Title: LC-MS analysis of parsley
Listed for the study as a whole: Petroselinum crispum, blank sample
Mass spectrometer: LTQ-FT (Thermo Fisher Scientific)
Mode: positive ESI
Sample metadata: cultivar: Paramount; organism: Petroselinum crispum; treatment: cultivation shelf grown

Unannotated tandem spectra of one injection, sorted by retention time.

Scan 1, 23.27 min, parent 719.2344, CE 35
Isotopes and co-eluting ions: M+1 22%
big peaks, above 25% of base peak:
506.731, 528.294, 549.231, 558.353, 676.085, 676.852
mid-size peaks, 5-25%:
531.618

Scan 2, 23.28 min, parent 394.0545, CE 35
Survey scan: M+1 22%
big peaks, above 25% of base peak:
364.071

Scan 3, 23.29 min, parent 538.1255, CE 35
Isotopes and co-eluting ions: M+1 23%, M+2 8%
big peaks, above 25% of base peak:
334.078, 335.062, 409.122, 410.222
mid-size peaks, 5-25%:
231.164, 306.039, 307.072, 520.196, 521.323

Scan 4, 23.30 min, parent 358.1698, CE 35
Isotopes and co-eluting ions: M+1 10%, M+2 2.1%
big peaks, above 25% of base peak:
259.761, 294.990, 296.051
mid-size peaks, 5-25%:
114.928, 209.889, 258.747
small peaks, below 5%:
151.142, 179.146, 227.116

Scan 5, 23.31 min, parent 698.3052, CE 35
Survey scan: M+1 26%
big peaks, above 25% of base peak:
295.233, 463.387, 537.199, 580.710, 658.729

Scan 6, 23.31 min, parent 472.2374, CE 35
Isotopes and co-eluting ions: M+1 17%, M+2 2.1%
big peaks, above 25% of base peak:
245.099, 258.817, 264.100, 265.238, 266.292, 293.962, 311.819, 325.113, 340.997, 456.230
mid-size peaks, 5-25%:
173.891, 241.919, 260.224, 260.896, 295.037, 298.680, 307.918, 340.154, 342.119, 343.041, 356.151, 364.439, 368.868, 376.341, 384.233, 410.957, 428.288, 457.315

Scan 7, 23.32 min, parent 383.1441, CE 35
big peaks, above 25% of base peak:
263.196, 365.186
mid-size peaks, 5-25%:
203.144, 217.022, 221.151, 245.182, 329.123, 347.164, 348.192
small peaks, below 5%:
227.152

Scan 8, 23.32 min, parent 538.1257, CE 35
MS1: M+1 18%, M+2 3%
big peaks, above 25% of base peak:
334.079, 335.157, 409.119, 410.214
mid-size peaks, 5-25%:
231.046, 306.039, 520.247, 521.309
small peaks, below 5%:
307.083

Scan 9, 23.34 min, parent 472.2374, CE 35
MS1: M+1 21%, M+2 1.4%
big peaks, above 25% of base peak:
263.970, 265.055, 294.905
mid-size peaks, 5-25%:
133.095, 174.071, 245.129, 258.777, 259.940, 293.181, 340.129, 368.453, 426.254, 429.090
small peaks, below 5%:
277.105, 338.378, 455.350

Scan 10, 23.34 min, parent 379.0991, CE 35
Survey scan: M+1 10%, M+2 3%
big peaks, above 25% of base peak:
247.101, 305.235, 361.147
mid-size peaks, 5-25%:
112.073, 128.991, 130.043, 214.122, 224.036, 231.958, 233.035, 234.232, 282.133, 290.685, 319.343, 321.147, 323.081, 333.305, 343.136, 369.809
small peaks, below 5%:
171.081, 217.174, 329.789

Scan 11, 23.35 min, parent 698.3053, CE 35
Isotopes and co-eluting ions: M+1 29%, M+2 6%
big peaks, above 25% of base peak:
355.433, 365.289, 369.446, 537.424, 548.270, 558.094, 565.430, 566.929, 575.889, 581.156, 594.519, 598.974, 663.255, 667.056, 681.594
mid-size peaks, 5-25%:
393.283

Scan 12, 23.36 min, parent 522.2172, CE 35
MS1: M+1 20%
big peaks, above 25% of base peak:
182.112
mid-size peaks, 5-25%:
165.040, 352.270, 393.342, 504.246

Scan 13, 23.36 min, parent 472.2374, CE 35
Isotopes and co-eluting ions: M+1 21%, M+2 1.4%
big peaks, above 25% of base peak:
258.886, 264.130, 265.200, 266.189, 293.950, 295.164, 312.044, 456.106
mid-size peaks, 5-25%:
133.971, 144.916, 174.182, 178.838, 224.141, 242.155, 288.868, 296.006, 325.219, 337.310, 340.924, 341.778, 343.078, 352.140, 356.135, 370.244, 374.145, 383.367, 430.222, 457.470

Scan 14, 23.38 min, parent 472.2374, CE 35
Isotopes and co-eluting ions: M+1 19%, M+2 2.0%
big peaks, above 25% of base peak:
264.201, 294.900
mid-size peaks, 5-25%:
174.166, 259.089, 265.187, 339.189, 340.009, 341.162, 368.890, 427.250

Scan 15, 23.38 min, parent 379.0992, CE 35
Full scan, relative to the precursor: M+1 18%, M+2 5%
big peaks, above 25% of base peak:
247.061, 305.213, 333.028, 360.177, 361.256
mid-size peaks, 5-25%:
128.954, 203.027, 204.971, 234.244, 261.165, 269.021, 307.987, 316.727, 334.296, 337.761, 343.353, 370.342
small peaks, below 5%:
131.990, 319.244

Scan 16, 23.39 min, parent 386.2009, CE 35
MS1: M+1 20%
big peaks, above 25% of base peak:
258.910, 294.974, 365.954, 367.778, 377.009
mid-size peaks, 5-25%:
144.998, 170.912, 200.993, 223.157, 229.288, 230.007, 252.140, 265.292, 265.908, 267.924, 273.269, 276.922, 286.205, 289.885, 299.284, 314.283, 338.225, 343.057, 354.899, 362.943, 363.685, 369.301, 371.239

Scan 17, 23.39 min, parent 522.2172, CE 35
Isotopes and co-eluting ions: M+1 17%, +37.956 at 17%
big peaks, above 25% of base peak:
182.106
mid-size peaks, 5-25%:
165.128, 352.675, 504.110

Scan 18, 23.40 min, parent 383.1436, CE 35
big peaks, above 25% of base peak:
263.144, 365.199
mid-size peaks, 5-25%:
203.137, 217.156, 221.108, 227.204, 245.176, 347.220, 348.337
small peaks, below 5%:
145.116

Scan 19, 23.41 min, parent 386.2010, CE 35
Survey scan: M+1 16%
big peaks, above 25% of base peak:
258.984, 294.990, 312.719, 320.058, 340.393, 342.181, 367.773, 376.694
mid-size peaks, 5-25%:
115.062, 170.949, 209.059, 236.279, 247.171, 254.219, 257.027, 265.045, 267.887, 286.166, 300.200, 305.009, 313.704, 323.273, 341.102, 350.312, 363.049, 366.381, 369.241, 371.150

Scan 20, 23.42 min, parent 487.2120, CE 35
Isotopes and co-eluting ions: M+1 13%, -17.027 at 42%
big peaks, above 25% of base peak:
146.836
mid-size peaks, 5-25%:
198.908, 289.983, 306.170, 309.186, 310.356, 329.334, 361.245, 389.107, 391.993, 397.120, 426.195, 443.383, 445.672, 468.686, 469.423
small peaks, below 5%:
383.145, 414.225

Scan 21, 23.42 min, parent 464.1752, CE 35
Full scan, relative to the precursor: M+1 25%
big peaks, above 25% of base peak:
332.178
mid-size peaks, 5-25%:
314.241, 446.228
small peaks, below 5%:
170.084

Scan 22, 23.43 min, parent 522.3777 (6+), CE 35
big peaks, above 25% of base peak:
182.038
mid-size peaks, 5-25%:
165.093, 391.008

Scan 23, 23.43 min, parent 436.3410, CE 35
big peaks, above 25% of base peak:
391.047
mid-size peaks, 5-25%:
307.113, 390.194
small peaks, below 5%:
271.040, 289.076, 359.964

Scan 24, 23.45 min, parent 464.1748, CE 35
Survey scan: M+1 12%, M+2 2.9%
big peaks, above 25% of base peak:
332.176
mid-size peaks, 5-25%:
170.098, 314.263, 446.264

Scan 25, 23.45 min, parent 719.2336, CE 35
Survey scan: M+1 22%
big peaks, above 25% of base peak:
572.274, 586.532, 664.366, 673.652, 700.975
mid-size peaks, 5-25%:
364.875, 519.163, 590.387, 599.274

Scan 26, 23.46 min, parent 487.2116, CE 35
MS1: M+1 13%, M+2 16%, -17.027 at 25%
big peaks, above 25% of base peak:
276.941, 281.154, 355.335, 360.767, 448.890, 469.350
mid-size peaks, 5-25%:
272.200, 315.138, 316.974, 341.214, 356.256, 364.976, 368.833, 374.088, 397.171, 398.931, 404.679, 406.169, 420.739, 426.066, 443.261, 445.999, 466.921, 470.072
small peaks, below 5%:
395.163

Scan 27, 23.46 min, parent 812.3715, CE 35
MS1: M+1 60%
big peaks, above 25% of base peak:
472.192, 567.280, 586.431, 603.687, 714.350, 766.245, 783.873, 793.832, 795.324
mid-size peaks, 5-25%:
319.023, 604.585, 639.823, 680.045, 781.903

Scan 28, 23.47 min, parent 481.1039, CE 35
big peaks, above 25% of base peak:
352.091
mid-size peaks, 5-25%:
463.221

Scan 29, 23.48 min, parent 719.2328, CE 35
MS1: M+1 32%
big peaks, above 25% of base peak:
230.185, 439.067, 527.107, 543.665, 588.289, 605.889
mid-size peaks, 5-25%:
378.782, 395.022, 437.475, 621.472

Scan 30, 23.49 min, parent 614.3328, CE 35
big peaks, above 25% of base peak:
271.241, 331.760, 355.127, 355.934, 482.197, 484.955, 567.922, 596.356
mid-size peaks, 5-25%:
258.158, 262.905, 283.092, 298.192, 394.209, 396.035, 410.401, 412.113, 415.858, 430.470, 437.217, 444.087, 481.343, 492.413, 525.551, 550.131, 552.100, 571.386, 577.781, 595.618

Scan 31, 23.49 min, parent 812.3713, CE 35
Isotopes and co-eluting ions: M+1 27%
big peaks, above 25% of base peak:
471.757, 472.495, 604.265, 604.955, 662.634, 766.544, 776.604
mid-size peaks, 5-25%:
332.340, 665.573, 680.570, 794.568

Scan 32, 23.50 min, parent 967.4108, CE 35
big peaks, above 25% of base peak:
530.880, 886.963, 921.475

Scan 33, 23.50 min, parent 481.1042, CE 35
big peaks, above 25% of base peak:
352.108
mid-size peaks, 5-25%:
463.223

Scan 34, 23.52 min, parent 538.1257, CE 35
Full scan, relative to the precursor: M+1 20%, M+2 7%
big peaks, above 25% of base peak:
334.026, 409.053
mid-size peaks, 5-25%:
231.096, 306.055, 317.068, 520.325

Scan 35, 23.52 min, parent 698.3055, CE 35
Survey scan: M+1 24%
big peaks, above 25% of base peak:
220.882, 301.681, 476.046, 565.792, 566.523, 617.556, 662.118
mid-size peaks, 5-25%:
608.473, 679.879

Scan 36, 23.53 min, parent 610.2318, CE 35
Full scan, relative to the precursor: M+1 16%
big peaks, above 25% of base peak:
231.104, 293.134, 339.135, 467.434, 479.032, 491.906, 566.907, 580.123, 591.347
mid-size peaks, 5-25%:
215.143, 267.214, 316.971, 352.005, 385.026, 410.974, 423.026, 430.084, 462.961, 470.329, 481.108, 497.076, 551.198, 592.381

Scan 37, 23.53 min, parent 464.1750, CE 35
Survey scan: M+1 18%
big peaks, above 25% of base peak:
332.210, 333.230
mid-size peaks, 5-25%:
170.046, 314.205, 446.320, 447.306
small peaks, below 5%:
315.252

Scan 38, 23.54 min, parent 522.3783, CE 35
big peaks, above 25% of base peak:
182.031
mid-size peaks, 5-25%:
165.003, 314.185, 390.690
small peaks, below 5%:
391.368

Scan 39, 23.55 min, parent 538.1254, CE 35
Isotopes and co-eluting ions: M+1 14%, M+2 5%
big peaks, above 25% of base peak:
334.047, 409.103
mid-size peaks, 5-25%:
231.154, 306.120, 520.268
small peaks, below 5%:
317.159

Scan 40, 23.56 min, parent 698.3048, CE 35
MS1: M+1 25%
big peaks, above 25% of base peak:
221.208, 367.414, 374.449, 417.870, 422.184, 459.937, 475.252, 489.436, 522.990, 565.352, 566.071, 567.295, 576.429, 607.637, 608.414
mid-size peaks, 5-25%:
281.353, 516.129, 536.081, 560.265, 652.203

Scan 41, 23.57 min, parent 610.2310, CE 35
big peaks, above 25% of base peak:
197.077, 335.103, 355.165, 379.338, 386.192, 456.097, 470.148, 477.279, 479.429, 480.152, 516.117, 564.091, 573.603, 591.230, 592.137
mid-size peaks, 5-25%:
333.999, 380.469, 407.103, 463.281, 534.025, 546.627, 565.936, 568.867

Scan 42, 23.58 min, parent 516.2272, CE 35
big peaks, above 25% of base peak:
205.039, 233.161, 284.214, 336.342, 387.056, 398.074, 498.298
mid-size peaks, 5-25%:
224.109, 277.993, 286.196, 303.927, 308.272, 333.757, 340.936, 346.122, 354.169, 358.758, 365.199, 383.374, 396.238, 469.366, 470.106, 471.758, 476.040, 499.240, 504.896
small peaks, below 5%:
394.881, 503.744

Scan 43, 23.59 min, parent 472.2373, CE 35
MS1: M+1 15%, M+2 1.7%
big peaks, above 25% of base peak:
264.014
mid-size peaks, 5-25%:
174.141, 258.849, 295.027, 339.830

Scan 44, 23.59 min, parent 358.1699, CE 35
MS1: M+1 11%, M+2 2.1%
big peaks, above 25% of base peak:
258.950, 295.026, 340.744
mid-size peaks, 5-25%:
115.035, 208.876, 258.162
small peaks, below 5%:
276.895

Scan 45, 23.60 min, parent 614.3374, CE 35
big peaks, above 25% of base peak:
298.263, 427.109, 433.272, 451.962, 484.540, 485.294, 550.482, 578.294, 595.474, 596.365
mid-size peaks, 5-25%:
244.051, 343.165, 356.097, 363.312, 363.998, 383.452, 467.104, 482.394, 498.203, 499.572, 523.903, 535.497, 540.407, 541.203, 551.093, 567.872, 569.886, 581.112

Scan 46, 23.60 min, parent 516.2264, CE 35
big peaks, above 25% of base peak:
205.011, 233.099, 286.307, 387.166, 498.308
mid-size peaks, 5-25%:
215.027, 247.030, 281.177, 304.197, 354.222, 366.996, 369.234, 380.184, 384.266, 385.244, 397.089, 397.939, 401.254, 404.177, 415.222, 418.106, 422.162, 429.962, 441.334, 456.286, 479.947, 496.395, 503.984

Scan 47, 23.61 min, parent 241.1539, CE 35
big peaks, above 25% of base peak:
128.115, 196.040
mid-size peaks, 5-25%:
83.933, 144.148, 168.142, 213.213, 223.130

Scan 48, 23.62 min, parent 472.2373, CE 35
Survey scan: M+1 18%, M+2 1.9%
big peaks, above 25% of base peak:
264.203, 294.821
mid-size peaks, 5-25%:
174.064, 339.916, 426.215
small peaks, below 5%:
208.894

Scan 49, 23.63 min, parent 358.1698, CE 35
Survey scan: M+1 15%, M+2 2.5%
big peaks, above 25% of base peak:
258.879, 295.018, 340.988
mid-size peaks, 5-25%:
115.011, 208.790, 258.196, 294.166, 340.346

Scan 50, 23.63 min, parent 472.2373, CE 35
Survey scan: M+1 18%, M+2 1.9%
big peaks, above 25% of base peak:
264.109, 265.188, 288.798, 293.935, 311.881
mid-size peaks, 5-25%:
144.931, 205.143, 241.192, 245.099, 259.938, 260.909, 266.221, 296.214, 306.849, 321.185, 323.299, 325.191, 343.160, 359.329, 369.338, 376.259, 378.206, 421.080, 428.168, 429.662, 456.298, 457.410, 464.010

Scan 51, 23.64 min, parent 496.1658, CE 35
big peaks, above 25% of base peak:
267.111, 302.852, 320.940, 339.142, 356.079, 478.544, 479.432
mid-size peaks, 5-25%:
162.980, 177.100, 181.103, 207.107, 230.929, 249.139, 285.257, 291.282, 322.904, 331.097, 332.217, 364.395, 365.268, 425.310, 443.216, 456.299
small peaks, below 5%:
315.165, 318.205, 326.250, 355.138, 450.014
